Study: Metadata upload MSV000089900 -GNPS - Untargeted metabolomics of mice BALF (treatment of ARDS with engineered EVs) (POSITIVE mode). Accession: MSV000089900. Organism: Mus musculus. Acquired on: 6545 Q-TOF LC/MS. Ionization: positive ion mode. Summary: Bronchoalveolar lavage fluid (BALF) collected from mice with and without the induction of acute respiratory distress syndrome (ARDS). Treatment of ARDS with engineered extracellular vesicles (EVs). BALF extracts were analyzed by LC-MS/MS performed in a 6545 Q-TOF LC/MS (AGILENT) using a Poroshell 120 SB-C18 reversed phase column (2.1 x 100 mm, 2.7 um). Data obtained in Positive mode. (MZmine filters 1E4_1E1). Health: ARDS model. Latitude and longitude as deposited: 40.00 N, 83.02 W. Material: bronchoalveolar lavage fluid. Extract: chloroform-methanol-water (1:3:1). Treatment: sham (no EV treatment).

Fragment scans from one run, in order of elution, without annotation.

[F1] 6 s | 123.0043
mz_array <- c(123.0041, 95.0079, 78.9484, 104.9997, 90.9799, 92.9915, 104.9767, 94.9556, 113.0201, 90.9036, 95.0435)
intensity_array <- c(100, 66, 8, 8, 8, 6, 5, 3, 3, 3, 2)

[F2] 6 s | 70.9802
mz_array <- c(70.9804, 56.9649)
intensity_array <- c(100, 24)

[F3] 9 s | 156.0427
mz_array <- c(129.9613, 156.0462, 95.0111, 109.9752, 112.0557, 146.9152, 85.0269, 119.9641, 112.9644, 128.9373, 138.9576, 110.0057)
intensity_array <- c(100, 98, 88, 86, 78, 63, 47, 32, 24, 14, 3, 3)

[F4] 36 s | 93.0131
mz_array <- c(60.9867, 75.0035, 78.9849, 74.9308, 62.9825, 68.9826, 60.9648, 88.9934)
intensity_array <- c(100, 81, 24, 9, 7, 6, 4, 3)

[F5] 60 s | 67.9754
mz_array <- c(58.9700, 67.9751, 56.9635, 58.9977, 59.4717)
intensity_array <- c(100, 97, 14, 3, 2)

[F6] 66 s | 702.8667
mz_array <- c(226.9532, 362.9270, 158.9640, 430.9145, 90.9765, 566.8953, 294.9395, 498.9037, 159.9652)
intensity_array <- c(100, 33, 23, 16, 10, 4, 3, 3, 2)

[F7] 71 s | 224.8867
mz_array <- c(224.8853, 164.9290, 96.9228)
intensity_array <- c(100, 90, 24)

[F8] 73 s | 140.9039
mz_array <- c(80.9481, 140.9038, 82.9444)
intensity_array <- c(100, 90, 84)

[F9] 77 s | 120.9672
mz_array <- c(61.0396, 75.0678, 61.1393, 61.0734)
intensity_array <- c(100, 76, 13, 5)

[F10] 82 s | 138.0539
mz_array <- c(138.0559, 80.9477, 94.0651, 92.0481)
intensity_array <- c(100, 17, 14, 10)

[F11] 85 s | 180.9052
mz_array <- c(180.9048, 83.0212, 89.9367)
intensity_array <- c(100, 7, 1)

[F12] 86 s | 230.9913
mz_array <- c(118.0851, 127.0309, 128.0354, 152.9006, 187.1118, 186.1023, 127.0580, 118.1217)
intensity_array <- c(100, 44, 41, 36, 34, 33, 5, 2)

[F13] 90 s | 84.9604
mz_array <- c(84.9602, 57.0340)
intensity_array <- c(100, 8)

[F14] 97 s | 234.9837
mz_array <- c(104.9923, 135.0030, 132.9859, 136.9288, 162.9979, 82.9449, 118.9436, 105.1224, 80.9479, 118.9197, 156.9806, 106.9559, 105.0440, 192.0446)
intensity_array <- c(100, 27, 25, 21, 16, 10, 9, 6, 5, 4, 4, 2, 2, 2)

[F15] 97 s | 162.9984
mz_array <- c(162.9970, 145.0712, 130.9669, 85.0372, 145.0536, 106.9945, 144.9783, 144.9116, 103.1295, 126.9923, 127.0384, 145.1583, 130.9974, 127.0071)
intensity_array <- c(100, 22, 15, 15, 9, 7, 7, 5, 5, 4, 3, 2, 1, 1)

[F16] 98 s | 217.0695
mz_array <- c(217.0705, 158.9159, 180.9046, 158.9489)
intensity_array <- c(100, 39, 14, 5)

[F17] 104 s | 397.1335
mz_array <- c(397.1349, 217.0692, 203.0536, 280.8475, 202.9042, 360.8108, 361.9507, 360.8480, 219.0303, 351.9743, 350.9503, 180.9045, 262.9095, 358.8252, 361.7986, 299.9508, 187.1634, 358.8578)
intensity_array <- c(100, 83, 41, 23, 22, 14, 9, 6, 5, 5, 5, 4, 4, 3, 3, 3, 3, 3)

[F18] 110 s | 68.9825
mz_array <- c(61.9709, 68.9808, 58.0537, 61.9949)
intensity_array <- c(100, 50, 25, 6)

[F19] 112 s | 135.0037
mz_array <- c(62.9815, 116.9939, 107.0070, 63.0085)
intensity_array <- c(100, 24, 5, 3)

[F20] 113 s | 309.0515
mz_array <- c(173.0128, 128.9863, 219.0194, 201.0052, 135.0019, 164.9823, 146.9969, 145.0156, 218.9288, 205.0252, 100.9914, 157.0106, 173.0600, 262.9794, 190.9636)
intensity_array <- c(100, 81, 34, 11, 9, 8, 7, 7, 4, 4, 3, 3, 3, 3, 2)

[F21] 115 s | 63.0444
mz_array <- c(62.9635, 63.0245, 62.9804, 63.0425, 63.0664)
intensity_array <- c(100, 23, 21, 8, 1)

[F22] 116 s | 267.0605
mz_array <- c(267.0588, 149.9963, 130.9902, 118.9740, 112.0500, 118.9207, 176.9238, 164.9271, 158.9184, 104.9910, 162.9942, 248.9370, 56.9663, 176.9688, 150.0338, 131.0487, 150.0601, 119.0328)
intensity_array <- c(100, 33, 27, 25, 19, 17, 16, 12, 11, 9, 9, 9, 6, 4, 2, 2, 1, 1)

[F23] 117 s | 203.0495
mz_array <- c(113.0218, 139.0256, 94.9991, 157.0370, 85.0289, 60.0788, 85.0130, 203.0499, 100.0774, 135.0057, 84.0781, 140.9871, 185.0355)
intensity_array <- c(100, 73, 44, 34, 27, 25, 17, 15, 14, 10, 10, 7, 6)

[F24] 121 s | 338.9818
mz_array <- c(248.9457, 136.9322, 226.9643, 142.9477, 199.0160, 212.9368, 60.0796, 96.9217, 154.9886, 249.0178, 180.9001, 176.9806, 242.0063, 180.9557, 203.1033, 244.8709, 164.9286, 248.0041)
intensity_array <- c(100, 83, 39, 20, 12, 11, 9, 9, 9, 8, 7, 6, 5, 5, 5, 4, 4, 4)

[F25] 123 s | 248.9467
mz_array <- c(139.0250, 144.9828, 158.9236, 144.8891, 140.9512, 95.0006, 136.9269, 157.0343, 184.9059, 184.9471, 126.9689, 137.1404, 113.0099, 189.0180, 115.0079, 159.0117, 140.9935, 195.2460)
intensity_array <- c(100, 64, 64, 63, 52, 48, 42, 34, 33, 29, 24, 20, 18, 18, 16, 8, 8, 6)

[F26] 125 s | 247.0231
mz_array <- c(135.0051, 210.9648, 174.9934, 86.0332, 98.9862, 136.0592, 148.9864, 133.0514, 140.9563, 178.9747, 149.9750, 96.0451, 80.9487, 229.1141, 83.0275, 192.9772, 182.9847, 164.9591)
intensity_array <- c(100, 27, 21, 16, 15, 14, 14, 13, 13, 12, 11, 11, 9, 8, 7, 5, 5, 4)

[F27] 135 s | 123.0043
mz_array <- c(123.0030, 90.9801, 90.9046, 86.9915, 113.0230, 99.9959, 104.9573, 95.0068, 79.0533, 104.9748, 65.0050, 108.9118, 75.0033)
intensity_array <- c(100, 37, 23, 19, 16, 16, 7, 7, 6, 6, 5, 5, 3)

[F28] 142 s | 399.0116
mz_array <- c(206.9834, 124.9928, 267.0042, 186.9916, 293.0202, 168.9833, 294.9989, 169.0347, 140.9876, 319.0022, 230.9835, 251.0124, 143.0028, 381.0303, 269.9324, 84.9620, 337.1345, 178.9830)
intensity_array <- c(100, 21, 20, 14, 14, 10, 9, 8, 8, 8, 7, 7, 6, 5, 4, 3, 3, 2)

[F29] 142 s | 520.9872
mz_array <- c(230.9833, 186.9915, 405.0004, 328.9587, 386.9866, 317.0158, 423.0076, 430.9496, 168.9805, 211.0284, 222.9668, 300.9895, 185.0505, 154.9398, 238.9869, 143.0030, 343.0001, 124.9922)
intensity_array <- c(100, 53, 47, 27, 23, 22, 21, 19, 15, 15, 13, 11, 11, 11, 10, 10, 9, 9)

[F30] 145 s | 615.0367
mz_array <- c(230.9810, 423.0114, 405.0016, 317.0196, 289.0262, 237.0072, 185.0480, 98.9835, 342.9998, 361.0070, 98.9741, 186.9930, 446.9655, 140.9828, 255.0144, 444.9729, 428.9594, 168.9808)
intensity_array <- c(100, 91, 89, 47, 38, 38, 30, 29, 26, 25, 24, 22, 21, 21, 20, 19, 17, 17)
